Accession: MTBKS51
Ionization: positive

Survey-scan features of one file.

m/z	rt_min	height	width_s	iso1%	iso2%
672.641	16.38	4.9e1	4	-	-
635.626	16.38	4.9e1	6	-	-
379.307	16.39	1.1e2	25	-	-
544.477	16.39	7.7e1	3	-	-
377.305	16.39	6.7e1	4	-	-
575.440	16.39	6.7e1	5	-	-
595.601	16.39	6.0e1	3	-	-
638.673	16.39	5.6e1	4	-	-
365.294	16.39	4.3e1	8	-	-
628.544	16.40	1.1e2	4	-	-
925.659	16.40	9.3e1	7	-	-
926.646	16.40	7.6e1	6	-	-
553.547	16.40	7.5e1	8	-	-
429.319	16.40	6.2e1	5	-	-
368.317	16.40	6.1e1	9	-	-
672.536	16.40	6.0e1	5	-	-
561.525	16.40	5.8e1	6	-	-
511.513	16.40	5.4e1	7	-	-
569.482	16.40	5.3e1	4	-	-
525.430	16.40	5.3e1	6	-	-
941.637	16.40	4.2e1	7	-	-
692.698	16.40	3.9e1	7	-	-
713.626	16.40	3.8e1	4	-	-
494.463	16.41	1.1e2	15	-	-
588.543	16.41	1.1e2	10	-	-
534.494	16.41	1.1e2	4	-	-
423.363	16.41	1.0e2	6	-	-
435.368	16.41	8.9e1	42	-	-
451.398	16.41	8.3e1	5	-	-
473.374	16.41	8.2e1	11	-	-
425.382	16.41	7.7e1	7	-	-
583.497	16.41	6.0e1	4	-	-
610.190	16.41	5.7e1	12	-	-
489.331	16.41	4.7e1	6	-	-
510.499	16.41	1.2e2	12	-	-
573.434	16.41	1.1e2	7	-	-
532.478	16.41	1.0e2	10	-	-
491.426	16.41	9.4e1	3	-	-
574.533	16.41	9.2e1	3	-	-
422.376	16.41	9.0e1	11	-	-
540.552	16.41	8.4e1	19	-	-
543.448	16.41	8.3e1	4	-	-
518.456	16.41	7.4e1	5	-	-
398.366	16.41	6.2e1	5	-	-
412.392	16.41	6.0e1	11	-	-
605.599	16.41	5.8e1	4	-	-
637.638	16.41	5.6e1	7	-	-
922.710	16.41	4.5e1	6	-	-
341.940	16.41	3.9e1	8	-	-
366.321	16.42	1.1e2	23	-	-
582.598	16.42	1.1e2	17	-	-
520.486	16.42	1.0e2	17	-	-
602.565	16.42	1.0e2	26	-	-
447.369	16.42	9.1e1	22	-	-
523.483	16.42	8.8e1	7	-	-
507.462	16.42	8.5e1	11	-	-
499.406	16.42	8.4e1	34	-	-
408.366	16.42	8.4e1	11	-	-
505.451	16.42	8.2e1	6	-	-
448.387	16.42	7.1e1	10	-	-
890.694	16.42	7.1e1	7	53	-
547.499	16.42	6.8e1	3	-	-
367.313	16.42	6.5e1	2	-	-
581.593	16.42	5.9e1	3	-	-
409.354	16.42	5.5e1	5	-	-
442.367	16.42	4.8e1	4	-	-
881.632	16.43	1.1e2	8	57	-
513.422	16.43	9.7e1	22	-	-
685.537	16.43	9.5e1	7	-	-
501.414	16.43	9.1e1	9	-	-
479.430	16.43	9.0e1	15	-	-
493.451	16.43	8.6e1	6	-	-
660.648	16.43	7.9e1	17	-	-
419.345	16.43	7.7e1	6	-	-
565.548	16.43	7.4e1	13	-	-
662.659	16.43	7.2e1	4	57	-
433.350	16.43	6.7e1	3	-	-
897.603	16.43	5.2e1	4	-	-
403.307	16.43	4.3e1	10	-	-
600.497	16.44	1.3e2	6	-	-
615.514	16.44	1.0e2	6	-	-
450.401	16.44	8.8e1	6	-	-
530.461	16.44	8.6e1	3	-	-
630.604	16.44	7.6e1	3	-	-
638.662	16.44	6.2e1	5	-	-
486.397	16.44	5.6e1	12	-	-
349.297	16.44	4.6e1	5	-	-
384.362	16.44	4.0e1	8	-	-
492.447	16.45	9.1e1	21	-	-
626.548	16.45	7.9e1	4	-	-
650.657	16.45	7.8e1	12	-	-
336.307	16.45	7.8e1	6	-	-
664.679	16.45	7.4e1	5	-	-
555.458	16.45	7.0e1	8	-	-
498.501	16.45	6.8e1	10	-	-
853.578	16.45	6.7e1	8	-	-
643.552	16.45	6.4e1	6	-	-
707.532	16.45	5.8e1	5	-	-
393.321	16.45	5.7e1	11	-	-
581.496	16.45	5.1e1	7	-	-
461.286	16.45	4.2e1	4	-	-
563.442	16.45	4.1e1	4	-	-
672.522	16.45	4.1e1	4	-	-
677.684	16.45	3.8e1	5	-	-
837.605	16.46	1.3e2	7	50	-
522.500	16.46	1.2e2	20	-	-
391.296	16.46	9.9e1	26	-	-
584.496	16.46	8.8e1	5	-	-
439.394	16.46	7.4e1	3	-	-
462.405	16.46	6.8e1	14	-	-
541.441	16.46	6.7e1	4	-	-
354.289	16.46	6.3e1	3	-	-
554.450	16.46	5.0e1	5	-	-
570.602	16.46	4.1e1	9	-	-
680.709	16.46	3.8e1	6	-	-
636.634	16.46	9.4e1	11	-	-
609.606	16.46	8.8e1	5	-	-
478.431	16.46	8.5e1	7	-	-
488.404	16.46	6.7e1	6	-	-
617.589	16.46	6.2e1	7	-	-
427.390	16.46	5.3e1	6	-	-
537.435	16.46	5.1e1	6	-	-
363.297	16.46	4.3e1	6	-	-
793.578	16.47	1.2e2	9	52	-
455.392	16.47	1.1e2	7	-	-
146.983	16.47	1.0e2	82	-	-
616.470	16.47	9.7e1	18	-	-
646.623	16.47	9.6e1	37	-	-
461.390	16.47	9.4e1	5	-	-
426.399	16.47	6.6e1	3	-	-
846.656	16.47	6.6e1	7	-	-
434.371	16.47	6.4e1	10	-	-
476.418	16.47	6.3e1	11	-	-
644.614	16.47	5.8e1	4	-	-
732.549	16.47	5.0e1	8	-	-
696.615	16.47	4.9e1	6	-	-
569.592	16.47	4.8e1	5	-	-
625.658	16.47	4.1e1	4	-	-
494.824	16.47	4.1e1	4	-	-
380.328	16.48	9.0e1	44	-	-
519.458	16.48	8.8e1	8	-	-
408.364	16.48	7.5e1	11	-	-
730.478	16.48	6.5e1	3	-	-
672.652	16.48	5.0e1	7	-	-
760.594	16.48	4.8e1	17	-	-
514.427	16.48	4.6e1	7	-	-
604.580	16.49	1.3e2	26	-	-
618.596	16.49	1.2e2	22	-	-
659.519	16.49	8.6e1	5	-	-
453.409	16.49	8.3e1	10	-	-
495.464	16.49	7.9e1	5	-	-
802.637	16.49	7.5e1	4	58	-
568.466	16.49	7.4e1	5	-	-
525.505	16.49	7.3e1	3	-	-
621.601	16.49	7.1e1	6	-	-
421.353	16.49	7.1e1	8	-	-
595.603	16.49	6.7e1	6	-	-
551.532	16.49	5.8e1	3	-	-
627.518	16.49	5.5e1	9	-	-
217.107	16.49	5.5e1	12	-	-
371.283	16.49	5.4e1	8	-	-
632.614	16.50	9.9e1	8	-	-
634.630	16.50	9.5e1	13	-	-
532.485	16.50	8.6e1	4	-	-
435.373	16.50	8.5e1	5	-	-
411.367	16.50	8.0e1	6	-	-
367.310	16.50	7.3e1	14	-	-
544.467	16.50	7.2e1	3	-	-
368.312	16.50	5.2e1	5	-	-
406.353	16.50	5.2e1	11	-	-
723.501	16.50	4.6e1	3	-	-
538.526	16.51	1.2e2	5	-	-
758.598	16.51	8.7e1	7	-	-
664.677	16.51	6.2e1	3	-	-
674.663	16.51	5.8e1	10	-	-
673.534	16.51	4.7e1	3	-	-
834.644	16.51	4.4e1	9	-	-
531.430	16.52	1.1e2	6	-	-
571.479	16.52	9.9e1	6	-	-
443.338	16.52	7.8e1	9	-	-
475.405	16.52	7.5e1	5	-	-
765.532	16.52	6.6e1	6	-	-
490.429	16.52	6.3e1	3	-	-
652.664	16.52	5.7e1	13	-	-
392.309	16.52	5.1e1	6	-	-
655.561	16.52	4.8e1	3	-	-
355.294	16.52	4.6e1	3	-	-
470.464	16.52	4.2e1	3	-	-
607.303	16.52	1.2e2	4	-	-
357.263	16.52	1.1e2	15	-	-
519.466	16.52	7.8e1	6	-	-
486.405	16.52	5.8e1	6	-	-
721.493	16.52	5.4e1	4	-	-
690.684	16.52	5.2e1	10	-	-
669.558	16.52	5.0e1	3	-	-
402.298	16.52	4.1e1	6	-	-
487.378	16.53	1.0e2	5	-	-
596.604	16.53	1.0e2	12	-	-
557.462	16.53	1.0e2	7	-	-
451.401	16.53	9.0e1	6	-	-
535.499	16.53	7.1e1	5	-	-
462.400	16.53	6.4e1	5	-	-
426.408	16.53	5.2e1	7	-	-
534.496	16.54	1.1e2	14	-	-
684.597	16.54	8.9e1	4	-	-
425.383	16.54	7.6e1	3	-	-
377.310	16.54	7.1e1	7	-	-
523.492	16.54	7.1e1	9	-	-
469.391	16.54	6.8e1	3	-	-
663.487	16.54	6.3e1	7	-	-
409.364	16.54	5.2e1	4	-	-
382.344	16.54	4.7e1	7	-	-
353.294	16.54	4.1e1	11	-	-
704.706	16.54	3.9e1	9	-	-
705.527	16.55	1.2e2	8	-	-
452.409	16.55	1.1e2	14	-	-
624.646	16.55	6.7e1	7	-	-
474.396	16.55	5.9e1	7	-	-
687.547	16.55	4.5e1	3	-	-
427.396	16.55	4.2e1	6	-	-
485.395	16.56	1.2e2	6	-	-
479.430	16.56	8.9e1	4	-	-
574.540	16.56	8.8e1	10	-	-
676.660	16.56	8.7e1	5	-	-
530.450	16.56	8.2e1	9	-	-
429.323	16.56	6.4e1	8	-	-
641.538	16.56	5.9e1	9	-	-
660.502	16.56	5.5e1	4	-	-
420.357	16.56	4.6e1	5	-	-
389.286	16.56	4.3e1	13	-	-
663.655	16.56	4.1e1	4	-	-
661.506	16.57	1.2e2	9	-	-
423.359	16.57	1.0e2	14	-	-
559.472	16.57	8.2e1	4	-	-
476.419	16.57	7.0e1	6	-	-
544.481	16.57	6.6e1	4	-	-
699.594	16.57	6.5e1	12	-	-
511.499	16.57	5.2e1	5	-	-
616.486	16.57	1.1e2	3	-	-
670.576	16.57	1.1e2	16	-	-
506.465	16.57	9.6e1	9	-	-
518.458	16.57	9.1e1	4	-	-
646.635	16.57	9.0e1	5	-	-
509.476	16.57	7.5e1	8	-	-
432.362	16.57	4.1e1	8	-	-
661.495	16.58	1.1e2	6	51	-
357.268	16.58	1.1e2	7	-	-
584.491	16.58	9.7e1	5	-	-
465.413	16.58	8.3e1	6	-	-
439.399	16.58	7.5e1	3	-	-
703.546	16.58	7.1e1	5	-	-
638.655	16.58	6.4e1	5	-	-
642.599	16.58	6.0e1	4	-	-
664.690	16.58	5.2e1	10	-	-
707.519	16.58	5.2e1	4	-	-
402.299	16.58	4.3e1	5	-	-
324.329	16.59	1.2e2	4	-	-
467.425	16.59	1.0e2	2	-	-
491.427	16.59	9.5e1	15	-	-
660.640	16.59	7.6e1	10	-	-
601.477	16.59	7.5e1	8	-	-
481.447	16.59	7.1e1	8	-	-
591.570	16.59	5.8e1	6	-	-
711.603	16.59	4.2e1	3	-	-
556.457	16.60	1.3e2	49	-	-
477.413	16.60	9.7e1	12	-	-
521.465	16.60	9.4e1	7	-	-
435.374	16.60	7.8e1	5	-	-
639.512	16.60	5.3e1	6	-	-
679.451	16.60	4.4e1	7	-	-
459.350	16.61	9.4e1	7	-	-
493.454	16.61	7.6e1	4	-	-
368.313	16.61	7.4e1	12	-	-
627.526	16.61	6.9e1	7	-	-
629.514	16.61	6.2e1	7	-	-
630.481	16.61	6.1e1	10	-	-
526.545	16.61	5.4e1	7	-	-
674.515	16.61	5.1e1	4	-	-
406.346	16.61	4.9e1	6	-	-
617.476	16.62	1.2e2	6	-	-
626.530	16.62	1.1e2	6	-	-
575.459	16.62	1.0e2	6	-	-
574.447	16.62	9.1e1	13	-	-
544.473	16.62	7.8e1	4	-	-
476.409	16.62	6.4e1	12	-	-
444.343	16.62	5.3e1	6	-	-
617.596	16.62	5.0e1	5	-	-
407.337	16.62	4.8e1	3	-	-
688.676	16.62	4.2e1	11	-	-
527.439	16.63	1.1e2	18	-	-
603.520	16.63	1.0e2	7	-	-
436.393	16.63	8.4e1	9	-	-
520.488	16.63	8.0e1	4	-	-
532.481	16.63	7.4e1	4	-	-
541.451	16.63	7.4e1	10	-	-
596.492	16.63	6.3e1	3	-	-
597.506	16.63	5.9e1	3	-	-
460.383	16.63	5.4e1	8	-	-
652.675	16.63	5.0e1	7	-	-
474.403	16.63	4.7e1	3	-	-
634.461	16.63	4.3e1	5	-	-
345.248	16.63	3.8e1	6	-	-
648.646	16.63	8.4e1	8	-	-
563.459	16.63	8.1e1	5	-	-
598.512	16.63	8.0e1	8	-	-
489.343	16.63	7.5e1	5	-	-
650.663	16.63	7.2e1	13	-	-
546.492	16.63	7.1e1	5	-	-
526.535	16.63	6.4e1	4	-	-
666.680	16.63	4.9e1	4	-	-
717.557	16.63	4.4e1	2	-	-
447.344	16.64	1.3e2	4	-	-
450.407	16.64	1.2e2	30	-	-
459.355	16.64	9.7e1	37	-	-
473.372	16.64	8.8e1	12	-	-
504.445	16.64	7.8e1	5	-	-
581.586	16.64	7.2e1	7	-	-
433.353	16.64	5.3e1	17	-	-
434.373	16.64	5.0e1	12	-	-
728.619	16.64	4.8e1	5	-	-
458.361	16.64	4.7e1	6	-	-
620.604	16.65	1.2e2	18	-	-
520.481	16.65	9.8e1	8	-	-
634.630	16.65	8.9e1	5	-	-
495.460	16.65	8.8e1	7	-	-
519.457	16.65	8.7e1	6	-	-
583.507	16.65	8.7e1	8	-	-
633.609	16.65	6.6e1	5	-	-
349.293	16.65	4.5e1	11	-	-
594.595	16.66	1.3e2	4	-	-
582.498	16.66	1.1e2	10	-	-
487.383	16.66	1.1e2	15	-	-
530.438	16.66	1.0e2	10	-	-
273.170	16.66	8.7e1	7	-	-
421.353	16.66	6.7e1	25	-	-
562.531	16.67	1.2e2	10	-	-
481.438	16.67	1.0e2	12	-	-
582.602	16.67	9.7e1	5	-	-
616.484	16.67	8.9e1	3	-	-
584.496	16.67	8.8e1	8	-	-
521.479	16.67	8.2e1	4	-	-
419.363	16.67	7.3e1	4	-	-
638.664	16.67	6.4e1	3	-	-
354.285	16.67	6.1e1	5	-	-
406.365	16.67	5.7e1	3	-	-
623.631	16.67	5.5e1	4	-	-
555.569	16.67	4.8e1	6	-	-
688.523	16.67	4.8e1	7	-	-
291.257	16.67	4.6e1	14	-	-
586.496	16.68	1.3e2	6	56	-
542.440	16.68	1.2e2	61	-	-
507.454	16.68	1.1e2	5	-	-
676.667	16.68	7.2e1	4	-	-
488.409	16.68	7.0e1	6	-	-
502.424	16.68	6.7e1	3	-	-
697.586	16.68	5.3e1	3	-	-
382.334	16.68	3.7e1	4	-	-
494.455	16.68	1.3e2	13	-	-
415.301	16.68	1.0e2	6	-	-
636.633	16.68	9.5e1	4	-	-
501.399	16.68	9.4e1	4	-	-
533.384	16.68	8.4e1	3	-	-
464.413	16.68	8.3e1	12	-	-
397.340	16.68	8.2e1	15	-	-
553.550	16.68	6.1e1	9	-	-
671.566	16.68	5.4e1	4	-	-
113.132	16.68	4.1e1	3	-	-
651.663	16.68	3.9e1	6	-	-
261.148	16.69	1.1e2	5	-	-
510.499	16.69	9.6e1	3	-	-
461.383	16.69	9.4e1	20	-	-
475.390	16.69	8.3e1	8	-	-
518.465	16.69	7.9e1	14	-	-
381.325	16.69	6.0e1	21	-	-
663.477	16.69	6.0e1	5	-	-
420.374	16.69	5.7e1	3	-	-
500.412	16.69	4.4e1	4	-	-
556.579	16.69	4.2e1	3	-	-
429.247	16.70	1.3e2	5	-	-
422.351	16.70	1.3e2	3	-	-
437.382	16.70	1.1e2	18	-	-
463.404	16.70	9.9e1	12	-	-
465.410	16.70	9.0e1	8	-	-
616.590	16.70	7.1e1	6	-	-
367.315	16.70	6.5e1	8	-	-
446.342	16.70	6.3e1	6	-	-
412.386	16.70	3.9e1	3	-	-
455.390	16.71	1.0e2	5	-	-
506.457	16.71	9.4e1	7	-	-
517.442	16.71	9.2e1	7	-	-
489.412	16.71	8.3e1	11	-	-
532.482	16.71	7.8e1	9	-	-
586.457	16.71	7.8e1	6	-	-
544.467	16.71	7.3e1	4	-	-
627.537	16.71	7.2e1	6	-	-
600.564	16.71	5.5e1	4	-	-
644.609	16.71	5.5e1	3	-	-
747.573	16.71	4.8e1	4	-	-
692.699	16.71	4.3e1	5	-	-
394.324	16.72	1.2e2	3	-	-
